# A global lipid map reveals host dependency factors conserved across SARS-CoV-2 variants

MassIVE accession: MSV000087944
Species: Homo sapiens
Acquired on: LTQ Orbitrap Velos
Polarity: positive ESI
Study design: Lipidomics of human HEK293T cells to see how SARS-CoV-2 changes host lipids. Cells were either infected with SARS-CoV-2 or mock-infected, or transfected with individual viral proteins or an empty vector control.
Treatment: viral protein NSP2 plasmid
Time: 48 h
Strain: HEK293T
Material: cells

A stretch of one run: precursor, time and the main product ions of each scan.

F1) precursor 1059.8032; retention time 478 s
**Big peaks (> 30 %)** 104.108,184.074,529.403,530.406,531.409
**Mid-size peaks (10–30 %)** 105.111,185.078
**Small peaks (≤ 10 %)** 186.079,492.312,511.391,512.394,513.398

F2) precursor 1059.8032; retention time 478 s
**Big peaks (> 30 %)** 529.380,530.409,531.387
**Mid-size peaks (10–30 %)** 511.413,512.379,632.492,633.501,634.502
**Small peaks (≤ 10 %)** 513.437,543.457,544.481,545.480,551.357

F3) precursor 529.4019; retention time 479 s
**Big peaks (> 30 %)** 184.072,511.563,512.413

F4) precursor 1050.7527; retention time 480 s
**Big peaks (> 30 %)** 104.108,184.075,522.358,529.402
**Small peaks (≤ 10 %)** 109.121,135.105,151.103,219.936,258.112,371.227,488.362,504.353,506.400,511.394,545.617,594.891,603.904,736.441,912.436,955.735,981.634,1003.537

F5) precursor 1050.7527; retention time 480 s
**Big peaks (> 30 %)** 522.327,529.413
**Mid-size peaks (10–30 %)** 511.539,625.582,632.547
**Small peaks (≤ 10 %)** 504.410,523.287,536.392,543.430

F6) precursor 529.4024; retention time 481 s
**Big peaks (> 30 %)** 104.108,184.074
**Mid-size peaks (10–30 %)** 529.402
**Small peaks (≤ 10 %)** 258.112,346.335,511.392

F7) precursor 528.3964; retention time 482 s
**Big peaks (> 30 %)** 184.067,510.451
**Mid-size peaks (10–30 %)** 511.467
**Small peaks (≤ 10 %)** 509.467

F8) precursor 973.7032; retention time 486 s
**Big peaks (> 30 %)** 487.291
**Mid-size peaks (10–30 %)** 346.233,469.318
**Small peaks (≤ 10 %)** 912.577

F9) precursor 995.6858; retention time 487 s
**Big peaks (> 30 %)** 509.298,873.715,934.607
**Mid-size peaks (10–30 %)** 448.288
**Small peaks (≤ 10 %)** 466.399,952.768,977.745

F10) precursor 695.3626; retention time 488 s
**Big peaks (> 30 %)** 184.038,613.416,635.330,663.431,677.354
**Mid-size peaks (10–30 %)** 410.171,438.343,439.414,447.533,448.518,505.476,506.346,524.305,547.265,566.431,597.816,619.458,636.435,638.130,685.410
**Small peaks (≤ 10 %)** 185.089,391.706

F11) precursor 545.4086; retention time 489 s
**Big peaks (> 30 %)** 346.335
**Mid-size peaks (10–30 %)** 104.108,486.271
**Small peaks (≤ 10 %)** 127.133,155.011,158.841,216.066,231.964,243.074,251.742,273.980,317.316,375.361,458.912,469.347,485.263,496.223,543.457

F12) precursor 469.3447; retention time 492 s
**Big peaks (> 30 %)** 155.011,315.341,469.343
**Mid-size peaks (10–30 %)** 272.298,346.334
**Small peaks (≤ 10 %)** 132.147,140.951,156.018,222.762,239.050,251.300,254.288,348.371,361.807,413.058

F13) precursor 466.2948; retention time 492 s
**Big peaks (> 30 %)** 346.403,448.359
**Mid-size peaks (10–30 %)** 368.448,449.405
**Small peaks (≤ 10 %)** 120.911,195.054,386.443

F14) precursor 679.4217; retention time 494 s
**Big peaks (> 30 %)** 679.419
**Mid-size peaks (10–30 %)** 661.458
**Small peaks (≤ 10 %)** 301.203,309.086,401.200,660.415,662.409

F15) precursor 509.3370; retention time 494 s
**Big peaks (> 30 %)** 448.360,466.336
**Mid-size peaks (10–30 %)** 491.285
**Small peaks (≤ 10 %)** 465.470

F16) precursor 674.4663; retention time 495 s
**Big peaks (> 30 %)** 545.286,600.634,601.461
**Mid-size peaks (10–30 %)** 527.378,531.391,583.510,639.543,656.600,657.593
**Small peaks (≤ 10 %)** 295.964,489.310,543.149,544.144,589.238,599.277,613.234,614.451,615.361,655.741

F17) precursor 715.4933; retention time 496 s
**Big peaks (> 30 %)** 447.414,541.287,551.078,565.444,600.937,633.644,641.590,653.503,655.425,657.291,668.468,679.368,697.793,698.463
**Mid-size peaks (10–30 %)** 284.264,301.178,370.327,459.217,527.516,543.300,570.250,639.098

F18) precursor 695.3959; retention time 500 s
**Big peaks (> 30 %)** 610.182,613.216,639.366,677.562
**Mid-size peaks (10–30 %)** 422.307,426.785,470.231,475.445,531.411,537.348,574.907,579.482,621.139,627.177,633.705,635.571,663.346,665.255,686.550
**Small peaks (≤ 10 %)** 363.082,505.955,637.294

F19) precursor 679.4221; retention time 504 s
**Big peaks (> 30 %)** 661.553,662.446
**Mid-size peaks (10–30 %)** 401.292
**Small peaks (≤ 10 %)** 292.220,301.145,309.195,618.582,660.826

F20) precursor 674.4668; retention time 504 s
**Big peaks (> 30 %)** 379.304,531.366,545.188,589.370,592.282,601.423,614.575,615.473,617.312,656.607
**Mid-size peaks (10–30 %)** 284.985,327.261,488.365,533.487,558.526,577.926,590.360,600.129,613.356,637.820,655.830,657.438

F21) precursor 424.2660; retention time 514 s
**Big peaks (> 30 %)** 225.109,301.164
**Mid-size peaks (10–30 %)** 105.120
**Small peaks (≤ 10 %)** 329.214

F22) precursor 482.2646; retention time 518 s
**Big peaks (> 30 %)** 167.981,421.211,482.263
**Mid-size peaks (10–30 %)** 104.108
**Small peaks (≤ 10 %)** 184.074,439.221

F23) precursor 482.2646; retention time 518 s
**Big peaks (> 30 %)** 421.232
**Mid-size peaks (10–30 %)** 167.923,465.487
**Small peaks (≤ 10 %)** 439.390

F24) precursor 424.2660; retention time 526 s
**Big peaks (> 30 %)** 225.153,301.192
**Mid-size peaks (10–30 %)** 105.053
**Small peaks (≤ 10 %)** 329.329,407.458

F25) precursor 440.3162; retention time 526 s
**Big peaks (> 30 %)** 422.318
**Mid-size peaks (10–30 %)** 397.349,423.325
**Small peaks (≤ 10 %)** 358.183,379.131,396.132,421.476

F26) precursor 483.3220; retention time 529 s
**Big peaks (> 30 %)** 227.164,237.232,466.474
**Mid-size peaks (10–30 %)** 104.134,125.119,168.137,171.223,239.246,253.126,263.295,293.324,315.254,364.370,370.923,383.678,401.303,423.295,424.515,427.484,436.749,447.316,465.305

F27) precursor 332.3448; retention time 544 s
**Big peaks (> 30 %)** 240.300,286.006,314.388
**Mid-size peaks (10–30 %)** 89.124,119.012,247.095,254.048,260.224,274.203,298.277,301.376
**Small peaks (≤ 10 %)** 75.104,76.093,96.009,164.931,203.188,288.349

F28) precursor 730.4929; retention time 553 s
**Big peaks (> 30 %)** 545.222,583.375,600.638,601.400,713.628
**Mid-size peaks (10–30 %)** 489.239,527.411,712.957
**Small peaks (≤ 10 %)** 177.090,221.238,379.222,471.274,503.335,543.361,544.190,599.262,639.498,656.886,657.577,669.564,672.573,695.537

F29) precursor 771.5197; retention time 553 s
**Big peaks (> 30 %)** 529.235,530.195
**Mid-size peaks (10–30 %)** 586.356,689.233,703.860,711.074,713.614,727.286,749.571,753.382
**Small peaks (≤ 10 %)** 393.320,492.488,528.162,583.709,607.208,642.403,686.190,688.584,712.490,715.255,740.225,754.625

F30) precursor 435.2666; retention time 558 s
**Big peaks (> 30 %)** 132.968,239.077,285.343,377.018
**Mid-size peaks (10–30 %)** 172.154,177.130,221.152,329.315,347.394,391.374,417.436
**Small peaks (≤ 10 %)** 191.198,195.161,215.929,241.281,308.310,312.993,322.956,375.367,379.258,418.499

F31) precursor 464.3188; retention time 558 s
**Big peaks (> 30 %)** 172.061,377.273,446.380
**Mid-size peaks (10–30 %)** 171.141,405.305,447.370,453.477
**Small peaks (≤ 10 %)** 149.103,179.087,260.987,271.273,336.336,375.176,388.681,404.392,406.014

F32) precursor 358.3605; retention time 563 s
**Big peaks (> 30 %)** 106.124,340.402
**Mid-size peaks (10–30 %)** 296.346
**Small peaks (≤ 10 %)** 88.094,107.089,182.027,200.131,244.022,273.094,300.053,302.311,311.289,313.372,341.199

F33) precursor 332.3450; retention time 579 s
**Big peaks (> 30 %)** 88.065,166.920,246.284,247.071,273.267,290.265,312.687
**Mid-size peaks (10–30 %)** 89.035,102.025,136.127,155.179,215.158,238.180,240.183,253.984,271.959,286.336,315.344
**Small peaks (≤ 10 %)** 91.123,204.937,255.886

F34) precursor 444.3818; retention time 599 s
**Big peaks (> 30 %)** 338.408,386.443,425.412,426.387,427.385
**Mid-size peaks (10–30 %)** 123.108,137.100,154.146,237.254,273.262,302.329,312.389,324.396,339.198,340.361,362.123,365.377,381.352,382.457
**Small peaks (≤ 10 %)** 311.308,350.696,357.359

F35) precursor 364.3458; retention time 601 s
**Big peaks (> 30 %)** 272.316,290.303,346.367
**Mid-size peaks (10–30 %)** 254.314,345.399
**Small peaks (≤ 10 %)** 253.289,289.312

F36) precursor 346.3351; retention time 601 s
**Big peaks (> 30 %)** 272.323
**Mid-size peaks (10–30 %)** 253.302,271.333,290.332
**Small peaks (≤ 10 %)** 96.089,98.121,135.122,136.167,149.165,150.060,252.298,270.224,327.384

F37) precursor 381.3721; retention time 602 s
**Big peaks (> 30 %)** 102.890,128.954,165.869,236.924,294.714,357.746,358.110

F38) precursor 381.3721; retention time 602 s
**Big peaks (> 30 %)** 363.333,364.314
**Mid-size peaks (10–30 %)** 346.388
**Small peaks (≤ 10 %)** 289.312,321.238,323.092,362.367,365.092

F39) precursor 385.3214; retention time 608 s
**Big peaks (> 30 %)** 324.328,385.320
**Small peaks (≤ 10 %)** 146.139,184.908,204.165,205.188,250.216,272.242,321.934,322.089,324.301,347.765,378.166

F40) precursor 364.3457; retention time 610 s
**Big peaks (> 30 %)** 272.330,290.252,346.379
**Mid-size peaks (10–30 %)** 254.286,271.297,345.373
**Small peaks (≤ 10 %)** 149.108,248.176,252.313

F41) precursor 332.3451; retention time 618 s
**Big peaks (> 30 %)** 313.323
**Mid-size peaks (10–30 %)** 240.231,246.934,284.319,290.209,314.293,315.004
**Small peaks (≤ 10 %)** 89.104,107.139,136.134,142.111,209.203,250.856,264.007,270.004,289.137,290.837,316.767

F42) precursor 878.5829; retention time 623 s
**Big peaks (> 30 %)** 527.386,637.316,675.391,693.342,731.431,748.582,749.379
**Mid-size peaks (10–30 %)** 583.376,692.667,787.608,804.784,805.694,843.687
**Small peaks (≤ 10 %)** 471.111,579.680,605.615,636.169,691.590,750.417,818.537,861.036,861.723

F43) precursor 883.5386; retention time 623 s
**Big peaks (> 30 %)** 605.438,661.536
**Mid-size peaks (10–30 %)** 575.353,606.371,662.562
**Small peaks (≤ 10 %)** 443.416,583.342,631.525,639.541,865.571

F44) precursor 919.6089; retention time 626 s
**Big peaks (> 30 %)** 248.072,485.502,611.339,652.138,743.331,901.669,919.598
**Mid-size peaks (10–30 %)** 471.342,490.854,547.356,549.400,563.252,605.294,635.334,641.636,655.539,761.508,837.014,837.711,859.378,862.419,875.795

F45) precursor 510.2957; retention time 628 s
**Big peaks (> 30 %)** 167.981,449.243,510.295
**Mid-size peaks (10–30 %)** 104.108
**Small peaks (≤ 10 %)** 467.254

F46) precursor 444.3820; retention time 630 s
**Big peaks (> 30 %)** 177.085,338.385,359.341,377.232,386.386,409.310,425.381,426.383,427.380
**Mid-size peaks (10–30 %)** 132.056,218.050,264.212,268.253,304.244,306.102,312.835,324.386,352.954,366.421,370.204,371.161,385.331

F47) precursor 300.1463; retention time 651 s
**Big peaks (> 30 %)** 300.146
**Small peaks (≤ 10 %)** 94.056,135.962,152.046,152.816,165.052,180.164,253.158

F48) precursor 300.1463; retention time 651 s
**Big peaks (> 30 %)** 83.961,200.246,240.089,268.314,283.157
**Mid-size peaks (10–30 %)** 99.086,179.204,199.114,211.189

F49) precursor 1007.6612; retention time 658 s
**Big peaks (> 30 %)** 701.189,857.484,925.492,986.658,989.981
**Mid-size peaks (10–30 %)** 641.212,678.762,839.783,851.503,889.441,892.335,922.343,923.679,933.589,947.208,948.803,949.547,963.591,966.135,972.285
**Small peaks (≤ 10 %)** 924.280,939.889

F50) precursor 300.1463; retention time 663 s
**Big peaks (> 30 %)** 300.146
**Small peaks (≤ 10 %)** 206.939,236.131,268.266,282.244

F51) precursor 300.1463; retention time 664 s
**Big peaks (> 30 %)** 282.313,283.261
**Mid-size peaks (10–30 %)** 281.331
**Small peaks (≤ 10 %)** 88.051,110.952,211.173,230.186,240.180,242.277,269.319

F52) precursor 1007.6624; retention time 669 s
**Big peaks (> 30 %)** 922.598,925.306,947.549,949.808,970.622
**Mid-size peaks (10–30 %)** 392.954,417.498,518.214,701.795,722.471,741.406,837.513,867.638,877.109,891.446,921.577,932.811,934.687,946.852,989.750
**Small peaks (≤ 10 %)** 700.074,926.262

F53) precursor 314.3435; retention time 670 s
**Big peaks (> 30 %)** 314.343
**Mid-size peaks (10–30 %)** 296.297

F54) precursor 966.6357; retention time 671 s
**Big peaks (> 30 %)** 578.422,660.466,670.663,723.513,785.538,881.482,884.385,897.858,906.660,908.063,949.780
**Mid-size peaks (10–30 %)** 518.071,581.234,801.580,824.871,826.815,841.543,883.738,923.494,931.835,946.496,947.639

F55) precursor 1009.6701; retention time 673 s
**Big peaks (> 30 %)** 927.253,951.603,965.429,992.923
**Mid-size peaks (10–30 %)** 313.352,622.945,703.144,768.426,776.478,807.695,820.571,838.584,940.140,948.237,966.373
**Small peaks (≤ 10 %)** 223.135,707.528,821.628,870.356,888.641,905.531,924.594

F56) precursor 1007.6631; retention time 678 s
**Big peaks (> 30 %)** 591.504,836.563,837.586,841.697,848.620,925.479,940.070,946.650,947.862,949.787,985.863,989.966,995.295
**Mid-size peaks (10–30 %)** 352.088,685.457,693.711,819.344,820.032,892.709,893.317,948.701,971.778

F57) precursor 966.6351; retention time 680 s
**Big peaks (> 30 %)** 849.043,884.758,931.665,966.633
**Mid-size peaks (10–30 %)** 600.376,626.260,659.991,683.374,706.681,734.186,756.333,798.445,865.266,875.287,875.923,908.616,936.066,940.290,949.687
**Small peaks (≤ 10 %)** 428.367,923.928,948.434

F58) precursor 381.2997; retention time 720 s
**Big peaks (> 30 %)** 380.352,381.300
**Mid-size peaks (10–30 %)** 381.356
**Small peaks (≤ 10 %)** 380.260,380.281,380.316,381.204,381.229,381.263

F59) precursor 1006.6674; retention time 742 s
**Big peaks (> 30 %)** 709.390,764.712,765.498,820.582,821.501
**Mid-size peaks (10–30 %)** 599.393,653.501,691.399,708.676,731.440,747.533,763.540,803.276
**Small peaks (≤ 10 %)** 651.813,652.892,675.295,707.407,710.710,819.424,877.453,932.620,989.435

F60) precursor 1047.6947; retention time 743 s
**Big peaks (> 30 %)** 856.014,868.964,911.609,926.802,970.547,1003.971,1011.531,1024.976
**Mid-size peaks (10–30 %)** 395.116,658.674,691.106,741.462,749.843,759.474,984.662,988.017,990.681,1029.607
**Small peaks (≤ 10 %)** 713.488,757.614,989.685,1028.522

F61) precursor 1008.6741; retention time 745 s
**Big peaks (> 30 %)** 710.307,765.352,766.342,767.272,822.138,823.301
**Mid-size peaks (10–30 %)** 599.336,600.356,601.431,654.339,655.213,709.246,711.342,731.398,733.521,749.523,804.491,805.427,821.236,897.827,919.593,935.247

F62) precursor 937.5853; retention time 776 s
**Big peaks (> 30 %)** 637.484,659.452
**Mid-size peaks (10–30 %)** 629.498,661.493
**Small peaks (≤ 10 %)** 259.229,660.128

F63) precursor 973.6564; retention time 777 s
**Big peaks (> 30 %)** 555.340,617.292,851.655
**Mid-size peaks (10–30 %)** 463.237,567.398,635.452,770.841,846.500,857.460,867.149,891.264,899.518,911.867,913.384,915.874,973.650
**Small peaks (≤ 10 %)** 673.524,855.403,888.143,901.707,914.461,955.607
